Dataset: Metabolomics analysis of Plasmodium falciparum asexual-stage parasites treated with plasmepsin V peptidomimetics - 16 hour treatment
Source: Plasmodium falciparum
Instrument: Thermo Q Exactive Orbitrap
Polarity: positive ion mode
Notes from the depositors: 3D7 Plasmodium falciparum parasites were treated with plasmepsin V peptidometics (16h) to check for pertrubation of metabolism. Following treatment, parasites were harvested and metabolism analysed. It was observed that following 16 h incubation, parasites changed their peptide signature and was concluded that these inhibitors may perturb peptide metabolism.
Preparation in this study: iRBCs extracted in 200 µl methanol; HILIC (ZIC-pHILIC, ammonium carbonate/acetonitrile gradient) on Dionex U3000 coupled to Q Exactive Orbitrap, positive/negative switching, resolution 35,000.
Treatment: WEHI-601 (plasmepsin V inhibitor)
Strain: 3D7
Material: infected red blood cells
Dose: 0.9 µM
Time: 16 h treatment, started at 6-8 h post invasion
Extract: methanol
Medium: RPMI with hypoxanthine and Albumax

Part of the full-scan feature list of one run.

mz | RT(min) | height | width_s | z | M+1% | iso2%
227.151 | 19.64 | 4.8e4 | 51 | - | - | -
340.717 | 19.64 | 4.3e4 | 20 | - | - | -
340.338 | 19.64 | 4.2e4 | 17 | - | - | -
212.074 | 19.64 | 4.2e4 | 56 | - | - | -
430.125 | 19.64 | 3.8e4 | 11 | - | - | -
227.199 | 19.69 | 5.1e4 | 11 | - | - | -
142.948 | 19.71 | 6.3e4 | 127 | - | - | -
302.565 | 19.74 | 7.2e4 | 5 | 3 | 69 | -
453.410 | 19.74 | 6.0e4 | 11 | - | - | -
213.177 | 19.74 | 4.2e4 | 7 | - | - | -
294.206 | 19.74 | 3.7e4 | 19 | - | - | -
144.927 | 19.76 | 4.1e4 | 40 | - | - | -
128.953 | 19.79 | 4.1e4 | 9 | - | - | -
598.066 | 19.79 | 4.1e4 | 10 | - | - | -
299.712 | 19.79 | 3.7e4 | 7 | - | - | -
454.847 | 19.79 | 3.4e4 | 14 | - | - | -
165.054 | 19.81 | 4.9e4 | 30 | - | - | -
130.966 | 19.81 | 4.0e4 | 18 | - | - | -
221.117 | 19.81 | 3.3e4 | 26 | - | - | -
462.349 | 19.83 | 6.5e4 | 13 | - | - | -
150.026 | 19.83 | 5.6e4 | 58 | - | - | -
340.293 | 19.83 | 5.4e4 | 25 | - | - | -
340.315 | 19.83 | 5.3e4 | 22 | 2 | 42 | -
85.064 | 19.83 | 4.6e4 | 334 | - | - | -
453.429 | 19.83 | 3.2e4 | 8 | - | - | -
340.190 | 19.84 | 5.6e4 | 18 | 2 | 36 | -
351.249 | 19.84 | 5.5e4 | 25 | - | - | -
362.789 | 19.86 | 3.5e4 | 5 | - | - | -
300.204 | 19.88 | 8.0e4 | 23 | 2 | 38 | -
387.247 | 19.88 | 3.4e4 | 34 | - | - | -
106.086 | 19.89 | 4.3e4 | 9 | - | - | -
217.950 | 19.91 | 4.3e4 | 10 | - | - | -
412.795 | 19.96 | 3.4e4 | 14 | - | - | -
340.190 | 20.00 | 3.8e4 | 6 | - | - | -
137.984 | 20.00 | 3.7e4 | 23 | - | - | -
227.199 | 20.01 | 5.6e4 | 25 | - | - | -
508.001 | 20.01 | 3.2e4 | 8 | - | - | -
599.401 | 20.03 | 4.5e4 | 89 | - | - | -
302.899 | 20.06 | 4.8e4 | 18 | - | - | -
340.328 | 20.08 | 6.2e4 | 9 | - | - | -
340.203 | 20.08 | 5.5e4 | 18 | - | - | -
167.106 | 20.08 | 3.4e4 | 13 | - | - | -
340.179 | 20.10 | 6.8e4 | 10 | - | - | -
453.410 | 20.10 | 6.6e4 | 10 | - | - | -
132.102 | 20.10 | 3.8e4 | 22 | - | - | -
526.373 | 20.11 | 4.0e4 | 8 | 2 | 76 | -
205.154 | 20.16 | 9.3e4 | 25 | - | - | -
178.903 | 20.18 | 3.4e4 | 33 | - | - | -
340.315 | 20.20 | 4.4e4 | 17 | - | - | -
340.187 | 20.23 | 7.9e4 | 5 | - | - | -
340.342 | 20.25 | 4.6e4 | 5 | - | - | -
453.235 | 20.25 | 3.3e4 | 4 | - | - | -
340.293 | 20.31 | 6.7e4 | 26 | - | - | -
412.796 | 20.33 | 3.3e4 | 13 | - | - | -
235.118 | 20.37 | 9.3e4 | 321 | - | - | -
341.002 | 20.37 | 7.2e4 | 85 | - | - | -
322.992 | 20.37 | 3.4e4 | 18 | - | - | -
214.647 | 20.38 | 6.3e4 | 12 | 2 | 39 | -
362.985 | 20.40 | 6.5e4 | 81 | - | - | -
342.265 | 20.40 | 5.5e4 | 43 | - | - | -
526.372 | 20.40 | 3.8e4 | 16 | - | - | -
177.957 | 20.42 | 4.4e4 | 15 | - | - | -
96.957 | 20.42 | 4.3e4 | 14 | - | - | -
340.203 | 20.43 | 5.1e4 | 20 | - | - | -
277.730 | 20.47 | 3.7e4 | 8 | - | - | -
218.984 | 20.48 | 5.2e4 | 83 | - | - | -
453.446 | 20.50 | 4.0e4 | 11 | - | - | -
177.091 | 20.50 | 4.0e4 | 21 | - | - | -
227.199 | 20.50 | 3.9e4 | 40 | - | - | -
185.128 | 20.53 | 3.3e5 | 15 | - | - | -
252.144 | 20.53 | 9.9e4 | 336 | - | - | -
146.165 | 20.53 | 5.0e4 | 136 | - | - | -
413.790 | 20.55 | 8.8e4 | 100 | - | - | -
349.766 | 20.55 | 8.1e4 | 62 | - | - | -
340.326 | 20.57 | 7.5e4 | 21 | 2 | 51 | -
227.211 | 20.57 | 3.7e4 | 5 | - | - | -
340.188 | 20.58 | 8.6e4 | 6 | - | - | -
340.293 | 20.58 | 5.4e4 | 15 | - | - | -
185.630 | 20.58 | 5.4e4 | 11 | - | - | -
212.074 | 20.58 | 3.8e4 | 70 | - | - | -
285.742 | 20.60 | 6.8e4 | 31 | - | - | -
272.233 | 20.60 | 4.5e4 | 23 | - | - | -
175.119 | 20.60 | 3.9e4 | 9 | - | - | -
340.316 | 20.62 | 6.1e4 | 14 | 2 | 41 | -
340.180 | 20.62 | 5.9e4 | 16 | 2 | 39 | -
257.152 | 20.62 | 4.8e4 | 11 | - | - | -
227.152 | 20.62 | 4.3e4 | 41 | - | - | -
453.430 | 20.62 | 3.3e4 | 14 | - | - | -
340.225 | 20.63 | 1.1e5 | 34 | - | - | -
236.180 | 20.65 | 3.3e4 | 7 | - | - | -
475.324 | 20.65 | 3.2e4 | 16 | - | - | -
359.254 | 20.67 | 6.2e4 | 15 | - | - | -
344.309 | 20.67 | 3.7e4 | 10 | - | - | -
322.076 | 20.68 | 5.9e4 | 8 | - | - | -
332.257 | 20.68 | 3.3e4 | 4 | - | - | -
340.203 | 20.70 | 4.0e4 | 28 | - | - | -
195.968 | 20.72 | 3.5e4 | 82 | - | - | -
195.065 | 20.73 | 4.2e4 | 15 | - | - | -
340.338 | 20.77 | 4.1e4 | 13 | - | - | -
97.991 | 20.79 | 1.5e5 | 77 | - | - | -
